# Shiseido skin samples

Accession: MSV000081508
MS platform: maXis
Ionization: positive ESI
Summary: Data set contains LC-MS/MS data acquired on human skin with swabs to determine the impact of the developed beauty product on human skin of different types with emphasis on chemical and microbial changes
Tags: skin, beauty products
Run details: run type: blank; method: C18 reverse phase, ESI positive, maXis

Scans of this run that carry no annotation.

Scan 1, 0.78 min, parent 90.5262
strong (over 33%): [88.0235; 79.0167]
medium (8 to 33%): [88.5207; 90.5239]
weak (up to 8%): [80.9226; 85.2806]

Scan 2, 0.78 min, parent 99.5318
strong (over 33%): [88.0233; 79.0191; 99.5322; 90.5264]
medium (8 to 33%): [97.1445]

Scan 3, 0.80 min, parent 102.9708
strong (over 33%): [84.9600]
medium (8 to 33%): [102.9677; 97.0284; 79.0207; 90.0200]
weak (up to 8%): [85.0634]

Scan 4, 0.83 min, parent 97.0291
strong (over 33%): [78.9991]

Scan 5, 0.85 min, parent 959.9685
strong (over 33%): [959.9639]
medium (8 to 33%): [868.9966; 957.9828]
weak (up to 8%): [585.7232; 433.9540; 947.7247; 623.7264; 259.0775; 779.6475; 909.9418; 856.5672; 562.9653; 950.5162; 860.6464; 374.3037; 799.8029]

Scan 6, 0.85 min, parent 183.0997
strong (over 33%): [183.1004; 159.9695]
medium (8 to 33%): [133.9776; 141.9607; 97.9694]
weak (up to 8%): [131.9799; 152.0325; 124.9710; 99.9465; 130.9641; 169.0455; 177.9766; 172.9582; 163.9599; 142.9860; 160.9743; 108.8800; 96.9967; 125.9613; 113.9632; 174.9888; 109.1004; 124.9531; 170.9634; 115.9651; 156.9651]

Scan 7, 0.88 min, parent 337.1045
strong (over 33%): [337.1038; 306.9001; 300.9066]
medium (8 to 33%): [308.9129; 290.9089; 335.2416; 123.0474; 265.9984; 315.0646; 293.9697; 269.9215; 293.8708; 296.3571; 283.3463; 328.9190; 320.9082; 234.9890; 329.8912; 313.8846; 334.9169; 245.1057; 254.8748; 239.2872; 309.1266; 195.0806; 300.9856; 273.9040; 317.0645]
weak (up to 8%): [311.9868; 318.8891; 317.0108]

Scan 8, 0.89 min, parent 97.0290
strong (over 33%): [78.9992]

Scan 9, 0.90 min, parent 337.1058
strong (over 33%): [337.1033]
medium (8 to 33%): [327.8792; 318.9001; 227.8720; 275.8684; 251.9117; 315.3862; 330.3971; 206.8860; 272.8852; 284.8561; 265.8739; 328.3714; 268.0044]
weak (up to 8%): [279.1009; 276.9961; 241.0502; 326.9276; 310.9105; 183.0988; 335.1748; 290.8947; 335.2271; 212.9190; 262.9833; 332.1498; 315.2786; 299.9121; 330.2661; 282.8957; 258.9406; 323.8760; 282.8466]

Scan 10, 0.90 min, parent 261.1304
strong (over 33%): [261.1285]
medium (8 to 33%): [199.0602; 229.9073; 151.0421; 200.9430; 232.9773]
weak (up to 8%): [245.0661; 188.9285; 242.9433; 233.1109; 245.1582; 207.9415; 178.9319; 139.8366; 243.2225]

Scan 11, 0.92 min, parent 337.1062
strong (over 33%): [337.1039]
medium (8 to 33%): [288.8867; 279.9086; 97.1009]
weak (up to 8%): [320.8876; 298.9186; 287.9807; 183.1019; 211.9571; 117.0566; 205.1218; 254.8761; 335.0992; 287.8784; 306.9001; 298.0089; 326.9388; 316.8976; 300.9134; 308.9333; 294.9169; 335.1515; 308.9023; 335.2415; 335.1822; 307.9156; 147.1104; 235.8371]

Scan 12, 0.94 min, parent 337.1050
strong (over 33%): [337.1041]
medium (8 to 33%): [308.9220; 281.9856; 278.9616; 328.9145; 272.8770]
weak (up to 8%): [247.8666; 285.8784; 206.8726; 314.9567; 280.9259; 319.1888; 318.8986; 243.8590; 292.9043; 300.9496; 176.9060; 272.9302; 300.8872; 167.0700; 289.8900; 315.0343; 317.0537; 191.0227]

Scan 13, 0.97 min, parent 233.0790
strong (over 33%): [233.0764]
medium (8 to 33%): [191.9416; 193.0475; 216.9400; 207.0621; 189.0036; 223.0498; 162.9925; 229.0020; 167.9217]
weak (up to 8%): [227.1045; 199.9303; 106.0355; 183.0872; 198.9100; 198.9349; 201.9196; 227.9576; 198.9817; 144.9772]

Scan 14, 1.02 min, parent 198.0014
strong (over 33%): [174.9830]
medium (8 to 33%): [178.9760; 192.0197; 176.9508; 152.0659; 138.9300; 180.9459]

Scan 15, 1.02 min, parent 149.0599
strong (over 33%): [130.0199; 118.9855; 120.9829; 113.9658; 149.0635; 120.0239]

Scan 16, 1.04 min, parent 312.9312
strong (over 33%): [294.9194; 149.0586; 296.9231; 306.9382]
medium (8 to 33%): [232.9331; 259.8900; 277.9076; 305.8841; 311.1624; 248.9426; 276.9057; 253.1334; 267.0488; 278.9019; 293.9307; 301.9045; 296.8597; 258.8907; 278.8551; 253.0695; 287.0651; 269.2120; 152.0701; 287.9178; 295.9176; 246.9001]
weak (up to 8%): [259.8489]

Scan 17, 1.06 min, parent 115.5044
strong (over 33%): [97.0667; 115.5068]

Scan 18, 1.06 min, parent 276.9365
strong (over 33%): [266.9508; 212.9250; 176.8991; 249.9424; 275.1421; 216.9408; 224.8928; 137.0597; 257.9536; 248.9386; 230.9267]
medium (8 to 33%): [260.9400; 198.9333; 207.9035; 229.0702; 216.9687; 197.0138; 184.9697; 234.9506; 236.9605; 188.9683; 206.8840; 236.9434; 200.9459; 252.9608; 250.9364; 257.0366; 195.8714; 249.1029]
weak (up to 8%): [262.8863; 209.0672; 252.0277; 114.0437]

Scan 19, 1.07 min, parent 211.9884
strong (over 33%): [133.9764; 192.0366; 150.0548; 182.9757; 201.9581; 200.9348; 193.0668; 195.0659; 193.0497; 182.9393; 197.1165]
medium (8 to 33%): [170.9659; 211.9921; 149.0568; 175.9685; 172.9666; 175.1460; 200.0541]
weak (up to 8%): [102.8826]

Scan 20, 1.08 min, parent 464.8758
strong (over 33%): [446.8710; 428.8484; 314.8553; 374.8187; 368.8902; 392.8278; 462.8360; 393.8289; 332.8582]
medium (8 to 33%): [410.8420; 350.8742; 359.8737; 375.8218; 321.8751; 241.9358; 408.3733; 423.1629; 299.8987; 397.8461; 435.3290; 296.8406; 353.8710; 358.9265; 325.8452; 445.9748; 370.8741; 447.8586; 436.0168; 226.8952; 321.8467; 414.8627; 422.8185; 354.9521; 449.8788; 340.8446; 369.8843]

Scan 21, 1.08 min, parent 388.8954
strong (over 33%): [388.8932; 370.8795; 333.8641; 368.8695; 314.8466]
medium (8 to 33%): [316.8599; 352.8731; 292.9052; 337.9138; 253.9107; 256.8715; 321.8967; 375.8776; 269.9147; 288.8358; 298.8386; 299.8955; 359.2404; 285.8513; 310.9185; 265.1456; 226.8537; 329.8866; 372.9037; 376.0205; 281.8962; 372.8728; 348.8521; 238.8721; 273.8432; 373.8962; 387.2900; 214.0700; 370.9966; 347.9332; 350.8555]

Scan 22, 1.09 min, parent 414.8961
strong (over 33%): [368.8755; 413.2661; 381.8555; 371.1957; 332.8613; 350.8798]
medium (8 to 33%): [308.9008; 369.8854; 396.8891; 397.8814; 362.3582; 161.0017; 319.8414; 361.3273; 324.8555; 333.8464; 315.8445; 183.0930; 394.0694; 391.8968; 255.1060; 351.8628; 98.9704; 370.8676; 414.8967; 216.0925; 139.0272; 273.8570; 396.8601; 330.9811; 386.8774; 322.1414; 378.8633; 210.9561; 341.8692; 368.1849]

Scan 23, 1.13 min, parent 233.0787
strong (over 33%): [233.0782]
medium (8 to 33%): [172.9080; 150.9721; 216.9439; 215.9764; 216.0569; 209.9563; 225.0651; 189.0363; 201.0758; 213.9285; 222.9470; 180.9200]
weak (up to 8%): [159.9066]

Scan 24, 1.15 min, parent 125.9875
strong (over 33%): [84.9591]
medium (8 to 33%): [120.0299; 90.0227; 99.0004; 107.9731; 97.0069; 107.9515; 120.9829; 88.9538; 109.0147]

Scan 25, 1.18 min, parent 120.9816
strong (over 33%): [84.9599; 102.9707]
medium (8 to 33%): [120.9799]
weak (up to 8%): [105.0643]

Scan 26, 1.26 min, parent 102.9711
strong (over 33%): [84.9604; 102.9706; 88.0215]
medium (8 to 33%): [89.0404]
weak (up to 8%): [79.0156; 97.0273; 94.0460]

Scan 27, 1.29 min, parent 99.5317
strong (over 33%): [97.0307; 88.0236]
medium (8 to 33%): [79.0168; 87.0037]

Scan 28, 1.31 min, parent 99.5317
strong (over 33%): [88.0245]
medium (8 to 33%): [97.0307; 89.0216; 79.0169; 96.9941; 82.0240]
weak (up to 8%): [89.0716]

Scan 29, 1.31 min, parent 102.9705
strong (over 33%): [84.9607]
medium (8 to 33%): [102.9725; 97.0299; 99.0227; 79.0176; 100.0331]
weak (up to 8%): [95.0234; 82.0739; 85.0316]

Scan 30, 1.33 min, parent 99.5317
strong (over 33%): [88.0229; 97.0242]
medium (8 to 33%): [87.0052; 79.0226; 79.9658]
weak (up to 8%): [87.8677; 97.0748]

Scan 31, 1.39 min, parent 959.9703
strong (over 33%): [959.9617]
medium (8 to 33%): [778.8047]
weak (up to 8%): [291.0899; 780.6536; 941.4847; 805.6310; 957.9788; 352.3860; 950.1080; 645.3875]

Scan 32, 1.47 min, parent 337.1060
strong (over 33%): [337.1045]
medium (8 to 33%): [281.9671; 300.9161; 272.8735; 236.8814; 294.9162; 258.9074; 288.8933; 317.2365; 183.0987; 306.9045; 328.8909; 103.0746; 310.9115; 239.0874; 223.8746; 320.9057; 335.1820; 290.9026; 332.8723; 320.9502; 266.9914; 334.9202; 326.9564; 129.0516; 300.8935]
weak (up to 8%): [302.8886; 296.9173; 318.3510; 194.0580; 292.3530; 125.0982; 321.3047; 318.8925; 309.2729; 244.8653]

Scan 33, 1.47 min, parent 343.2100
strong (over 33%): [183.0975]
medium (8 to 33%): [263.8890; 264.0592; 204.9138; 272.8858; 309.9380]
weak (up to 8%): [239.8734; 331.9471; 290.8873; 201.1052; 338.8931; 310.8854; 313.2280; 325.3855; 327.0531; 105.0309; 323.2459; 324.9295; 211.0970; 306.8700; 233.9846; 202.2014; 340.1115; 279.1625; 341.1964]

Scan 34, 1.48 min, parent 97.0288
strong (over 33%): [78.9991]

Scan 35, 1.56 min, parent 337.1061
strong (over 33%): [337.1044]
medium (8 to 33%): [264.8769; 232.0739; 318.9891; 307.0208; 288.8881; 291.0049; 239.9356]
weak (up to 8%): [303.9335; 258.9708; 234.8635; 309.8897; 291.8974; 276.9145; 326.9153; 290.8986; 303.0446; 335.1577; 184.1102; 292.9051; 254.8764; 308.9576; 320.8984; 241.0315; 292.8796; 289.8881; 306.7885]

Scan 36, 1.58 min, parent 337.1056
strong (over 33%): [337.1039; 290.8913]
medium (8 to 33%): [267.8592; 329.9286; 198.9355; 206.8911; 292.9028; 308.9032; 272.8946; 320.8955; 217.8765; 298.8879; 302.8928; 259.9117; 301.0111; 329.8926; 335.2238; 232.8742; 197.0182; 321.0572; 238.9108; 330.3981; 248.9518; 316.9477; 335.1714]
weak (up to 8%): [312.0697; 318.8950; 334.3888]

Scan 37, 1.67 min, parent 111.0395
strong (over 33%): [88.0239; 99.0135; 79.0174; 87.0040; 77.9974]

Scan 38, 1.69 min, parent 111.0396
strong (over 33%): [99.5293; 90.5268; 108.5386; 99.0135]
medium (8 to 33%): [88.5193; 88.1395; 100.0315; 98.5165; 107.5181]

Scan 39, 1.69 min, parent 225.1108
strong (over 33%): [225.1072]
medium (8 to 33%): [188.9695; 139.0360; 181.0465]
weak (up to 8%): [185.9627; 116.9825; 223.0945; 132.0909]

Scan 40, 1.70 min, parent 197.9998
strong (over 33%): [198.0022; 192.9904; 138.9978; 181.1042; 91.0705; 188.9693; 170.9713; 194.9039]
medium (8 to 33%): [174.9889; 176.9807; 174.9738; 179.9009]
